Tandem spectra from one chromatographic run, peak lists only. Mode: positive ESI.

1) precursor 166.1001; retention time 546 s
strong (>30%): 124.0876 166.0963
medium (5-30%): 125.0728 148.0943
weak (<5%): 83.0600

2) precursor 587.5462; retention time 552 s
strong (>30%): 587.5504
medium (5-30%): 99.0806 117.0926 175.1309 233.1719 305.2498 306.2447 558.0175
weak (<5%): 98.9822 125.0906 130.0571 149.1309 152.0849 153.1015 177.1632 184.0269 186.1227 190.9124 191.9574 237.1888 255.2003 287.2461 301.1512 344.9050 390.2139 544.4365 583.8610 584.4285

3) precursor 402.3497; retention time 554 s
strong (>30%): 137.0603 402.3485
medium (5-30%): 136.0511 138.0681 149.0939 177.0888 178.0945
weak (<5%): 97.1016 109.1036 124.0564 149.0648 150.0645 159.0581 190.9961 192.1076 205.1159 263.7207 271.2897 274.8326 276.2088 292.2592 313.2891 327.2087 354.0701 399.2620 400.1744 400.3067 400.3727

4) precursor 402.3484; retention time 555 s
strong (>30%): 137.0594 402.3498
medium (5-30%): 83.0827 134.0655 136.0542 138.0656 139.0721 150.0654 152.0887 164.0764 177.0934 184.1986 190.9043 197.1367 205.1100 346.2943 400.2733 400.3185 400.3568
weak (<5%): 310.2873 399.9254 400.2353

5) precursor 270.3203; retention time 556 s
strong (>30%): 270.3169
medium (5-30%): 85.1030 137.0994 149.0687 172.1096 185.9614 213.1324 219.1152 228.0901 254.1414

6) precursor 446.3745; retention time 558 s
strong (>30%): 83.0861 139.0739 164.0824 165.0904 176.0855 217.1197 231.1342 289.2932 399.2401 427.3590 428.3698 429.3676 430.3864 444.3012 444.3349 446.3776
medium (5-30%): 111.1148 162.0535 179.1018 204.1351 249.2531 265.1898 323.0522 347.2991 402.8989 404.1994 437.4876 443.3153

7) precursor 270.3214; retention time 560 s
strong (>30%): 85.1009 86.1048 92.0498 98.1075 128.1502 184.1344 230.1303
medium (5-30%): 213.1013 226.2538 238.0953

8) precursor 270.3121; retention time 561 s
strong (>30%): 270.3140
medium (5-30%): 122.0939 132.9878 211.1232 230.1412 243.0312 249.9537 249.9799 267.0432

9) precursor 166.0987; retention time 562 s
strong (>30%): 124.0867 166.0966
weak (<5%): 83.0583 84.0340 107.0865 107.8578 122.0656 125.0798 149.0190 149.0912

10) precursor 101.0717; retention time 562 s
strong (>30%): 101.0711
medium (5-30%): 84.0864 91.9697

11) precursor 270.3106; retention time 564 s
strong (>30%): 85.0993 135.0054 174.0894 180.1838 224.1148 225.1658 230.1354 254.2487

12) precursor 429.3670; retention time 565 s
strong (>30%): 165.0903 427.3007 429.3716
medium (5-30%): 87.1067 99.1155 121.0985 147.1143 149.0955 159.0826 163.1107 165.0607 166.0912 167.0678 175.0747 175.1142 177.0882 178.9704 219.1528 233.1597 317.2475 401.3461 427.2265 427.3484
weak (<5%): 90.9770 97.0987 121.0640 207.1378 243.1707

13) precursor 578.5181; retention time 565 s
strong (>30%): 310.3091 524.2709 544.4961 559.3717 575.4056 575.8288 576.3975
medium (5-30%): 87.0439 98.9840 119.0842 147.0506 155.0406 186.1220 226.8745 243.9413 245.1338 256.0039 281.2863 282.2289 283.2567 293.2106 347.2197 430.3639 473.2838 498.2822 575.1171 575.2954 576.3608

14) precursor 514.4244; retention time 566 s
strong (>30%): 514.4261
weak (<5%): 113.0982 138.0969 145.0005 147.1156 164.9275 190.0955 242.2501 252.2627 255.2332 257.2715 267.1782 273.2617 290.2117 294.0363 303.8377 313.3320 358.8083 374.8046 424.7285 479.4586 494.4888 496.4106 508.6076 512.2952 512.3854 512.4183 512.5002

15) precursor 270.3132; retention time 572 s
strong (>30%): 270.3145
weak (<5%): 87.0643 132.8319 162.1026 176.0955 186.1088 187.1292 189.0990 226.2479 230.1422 235.1670 253.1234

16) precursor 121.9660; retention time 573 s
strong (>30%): 121.9657
medium (5-30%): 103.0544 105.0679
weak (<5%): 80.0545

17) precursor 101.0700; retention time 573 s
strong (>30%): 101.0706
medium (5-30%): 100.0747
weak (<5%): 99.8034 101.5699

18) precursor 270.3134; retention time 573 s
strong (>30%): 270.3159
medium (5-30%): 138.0877 228.0422
weak (<5%): 226.2575 230.1402

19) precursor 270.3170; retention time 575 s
strong (>30%): 270.3152
medium (5-30%): 142.1705 145.0922 251.2682
weak (<5%): 140.1068 163.1488 169.0702 230.1533 231.1241

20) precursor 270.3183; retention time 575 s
strong (>30%): 270.3167
medium (5-30%): 147.0090 268.2589
weak (<5%): 123.0451 209.1994 221.0206 230.1468

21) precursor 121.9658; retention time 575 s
strong (>30%): 121.9652
medium (5-30%): 82.0660
weak (<5%): 103.9528

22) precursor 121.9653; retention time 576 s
strong (>30%): 121.9661
medium (5-30%): 83.0613 119.0595

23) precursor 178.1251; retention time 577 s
strong (>30%): 178.1247
medium (5-30%): 91.0566 119.0520 136.0858 158.9606 176.1027
weak (<5%): 162.1146

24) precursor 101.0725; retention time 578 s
strong (>30%): 101.0701
medium (5-30%): 100.0737

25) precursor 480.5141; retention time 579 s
strong (>30%): 480.5162
medium (5-30%): 228.2271 256.2550 283.0365 464.3882 478.2845
weak (<5%): 98.9820 124.9349 148.0513 155.0701 175.1090 201.0054 209.1496 221.1571 226.1962 268.1732 277.2186 278.8204 290.2615 310.1253 311.1412 312.3168 313.2115 392.2044 433.3669 437.3366 438.3203 477.4629

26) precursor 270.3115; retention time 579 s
strong (>30%): 270.3142
medium (5-30%): 85.0993 111.1179
weak (<5%): 124.0867 140.1490 156.0116 188.0959 191.0816 208.0470 231.1358

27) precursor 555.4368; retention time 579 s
strong (>30%): 555.4374
medium (5-30%): 87.0420 537.4928 553.2738 553.3422
weak (<5%): 99.0797 101.0965 103.0899 107.0872 133.0869 137.0112 165.0921 175.1313 235.1648 251.2418 254.2853 266.1058 333.2007 382.2974 421.2411 429.3766 433.8402 535.4444 552.2990 552.3579 553.4127 553.5081 553.8883

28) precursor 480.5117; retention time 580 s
strong (>30%): 480.5170
medium (5-30%): 85.0283 87.0434 97.1002 98.9822 124.9352 168.0665 203.1087 222.2287 270.9812 283.1750 311.1327 405.6905
weak (<5%): 203.1781 228.2325 243.2824 253.2505 299.3220 301.0535 310.3145 435.3703 464.3938 465.3986

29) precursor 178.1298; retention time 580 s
strong (>30%): 95.0419 119.0488 119.0634 133.0747 136.0611

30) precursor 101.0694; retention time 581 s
strong (>30%): 101.0700
medium (5-30%): 100.0717
weak (<5%): 100.0476

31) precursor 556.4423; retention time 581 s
strong (>30%): 81.0333 87.0441 122.0966 123.0504 123.9052 124.0843 133.1034 145.0866 165.0952 190.9008 223.0675 285.0220 299.0646 317.1990 342.3290 391.2581 499.3116 510.0278 538.4259 553.2718 553.3494 553.8021 553.8625 554.2461 554.3715 554.4391 554.5108 556.4493

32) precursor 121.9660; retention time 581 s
strong (>30%): 121.9666
medium (5-30%): 94.0368 105.0677

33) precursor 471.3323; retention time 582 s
strong (>30%): 471.3287
medium (5-30%): 138.9799 143.0674 162.9976 284.7983 423.3263 424.3266 468.4011 469.3192 469.3728
weak (<5%): 139.1486 165.0721 172.1201 175.1292 234.0175 245.2099 272.2341 273.2170 279.2505 379.2710 386.9728 398.3295 468.3696 468.4582 468.5365 469.4122

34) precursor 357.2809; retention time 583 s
strong (>30%): 355.2784 357.2760
medium (5-30%): 121.1001 133.0979 162.0722 163.1098 177.1646 181.1277 187.1473 188.9082 208.1459 211.1494 215.1746 229.1566 230.1439 235.1679 256.9669 263.1964 265.2526 272.1587 275.1995 284.1905 286.9874 311.1800 321.2649 338.3444 355.2534 355.4142

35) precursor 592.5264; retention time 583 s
strong (>30%): 592.5283
medium (5-30%): 90.9762 142.9389 284.0464 310.3073 480.3298 534.3073 589.3815 589.5499 590.3641 590.4304
weak (<5%): 116.0643 161.0945 189.1263 243.1118 307.1310 381.2991 438.1510 458.2228 471.2948 532.2340 546.3595 546.4184 551.3078 551.3402 574.3906 588.8982 590.5774

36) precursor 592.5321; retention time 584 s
strong (>30%): 592.5263
medium (5-30%): 125.0753 158.9680 163.0628 165.0911 170.0323 185.1394 215.1433 300.0559 309.3239 310.3086 311.3136 353.2608 375.7981 396.2561 453.0574 479.3387 531.3684 553.2782 589.3427 589.3892 589.4301 589.5020 589.5433 590.4125 590.4758 590.5560 590.8994

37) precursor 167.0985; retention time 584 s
strong (>30%): 124.0878
medium (5-30%): 125.0772 167.0971
weak (<5%): 85.0380 123.0798 126.1007 149.0879 150.0607 150.1016

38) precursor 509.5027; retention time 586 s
strong (>30%): 254.2460 282.2805 299.3060 509.5064
medium (5-30%): 89.0587 107.9585 154.0797 161.0713 161.1319 186.0866 241.0473 253.2613 255.2531 271.2734 272.2740 281.2916 283.2821 300.3023 340.0632 391.2007 429.3301 437.3475 439.1909 465.3690 468.9893 506.3092 507.2357 507.3112

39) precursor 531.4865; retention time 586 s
strong (>30%): 531.4879
medium (5-30%): 430.3842 528.4439 529.3693
weak (<5%): 119.0872 124.0837 151.0917 166.1012 178.0887 191.1569 284.2012 354.6685 365.1164 432.9942 441.4452 445.2808 485.3033 520.7107 528.3785

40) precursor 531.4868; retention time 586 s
strong (>30%): 531.4886
medium (5-30%): 529.3556
weak (<5%): 97.0742 101.0666 135.1133 165.0865 226.9273 226.9479 234.1166 235.1598 267.7307 289.2100 304.3007 317.2586 335.2329 379.1923 388.8737 427.2282 429.3873 430.3816 451.0256 473.2180 486.3277 515.5085 528.4097 528.4499 529.3918 529.5482

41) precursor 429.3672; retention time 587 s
strong (>30%): 165.0903 427.3018 429.3715
medium (5-30%): 122.0691 149.0968 163.1131 177.0899 191.1093 205.1265 219.1395 247.1723
weak (<5%): 81.0697 86.1030 89.0572 90.9752 97.0987 121.1000 142.1120 152.0904 164.0809 166.0990 169.0410 174.1358 233.1532 261.2770 276.2113 414.3410 427.1909

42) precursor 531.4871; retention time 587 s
strong (>30%): 531.4820
medium (5-30%): 528.4393 529.3641 529.4437
weak (<5%): 98.0712 112.0503 116.0694 133.0889 144.1039 147.1053 159.1114 166.1002 178.0887 179.0968 185.1352 210.9055 226.9427 301.1602 305.3056 360.2150 430.3795 450.9770 467.3002 472.9956 482.3753 484.1944 489.8027 515.5355

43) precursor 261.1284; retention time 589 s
strong (>30%): 261.1317
medium (5-30%): 90.9768 110.0803 136.0844 138.1039 181.0841 188.9963 203.1570 219.1250

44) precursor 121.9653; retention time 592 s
strong (>30%): 121.9659
weak (<5%): 82.0636 103.9520 106.0705

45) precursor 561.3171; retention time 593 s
strong (>30%): 559.3788 559.5239 561.3242
medium (5-30%): 84.0455 96.0368 113.0975 123.0510 124.0848 139.0759 158.9646 165.0909 231.0235 269.1140 282.2135 310.3097 345.7856 356.1663 381.2975 396.1748 420.2820 430.3807 473.2642 484.2880 488.2761 515.3366 541.5109 558.3856 558.7611

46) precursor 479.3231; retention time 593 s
strong (>30%): 479.3233
medium (5-30%): 98.1119 98.9840 124.9411 185.1402 199.1230 227.1984 230.1329 311.1365 312.1346 323.0019 408.9377 410.9931 413.1758 419.2451 421.1833 421.8721 431.3379 435.3761 462.3930 464.3932 477.3117 477.5106
weak (<5%): 111.1125 228.2316 430.2913 433.3545 476.3053

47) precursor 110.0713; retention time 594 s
strong (>30%): 110.0704
medium (5-30%): 96.0110

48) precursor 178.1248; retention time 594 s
strong (>30%): 178.1227
medium (5-30%): 91.0540 110.0557 119.0469 137.0974 138.0634
weak (<5%): 176.1423

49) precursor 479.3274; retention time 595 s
strong (>30%): 479.3219
medium (5-30%): 98.9836 124.9431 168.0422 266.9446 267.1765 281.0585 311.1341 312.1524 431.3588 435.3566 464.3939 477.3265 477.3718
weak (<5%): 90.9752 140.9699 165.0573 190.0182 194.0865 238.0080 312.2977 314.0763 363.3769 372.9424 381.3372 415.3461 419.3713 476.9742

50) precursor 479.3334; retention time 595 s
strong (>30%): 98.9820 222.9726 255.2619 275.8918 287.1425 311.1397 395.0083 431.3466 432.3556 465.3692 476.3206 477.4420
medium (5-30%): 124.9385 157.0992 175.0597 188.0865 236.2428 275.2078 291.1165 312.9958 339.1168 361.1636 389.3203 413.2857 419.2496 460.4471 477.2056 477.3012

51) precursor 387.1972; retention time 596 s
strong (>30%): 387.1981
medium (5-30%): 122.0723 145.0691 151.9354 167.0314 184.8877 205.0860 216.9167 216.9681 260.9625 306.7949 318.9798 328.1081 341.1858 342.2002 371.1461 371.2193 385.2365 385.2652 385.2931 385.3385
weak (<5%): 168.0376

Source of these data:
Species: Homo sapiens
Acquired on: maXis impact HD
Run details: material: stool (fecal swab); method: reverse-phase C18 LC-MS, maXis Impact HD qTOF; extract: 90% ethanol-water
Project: American Gut Phase 1 - Metabolomics
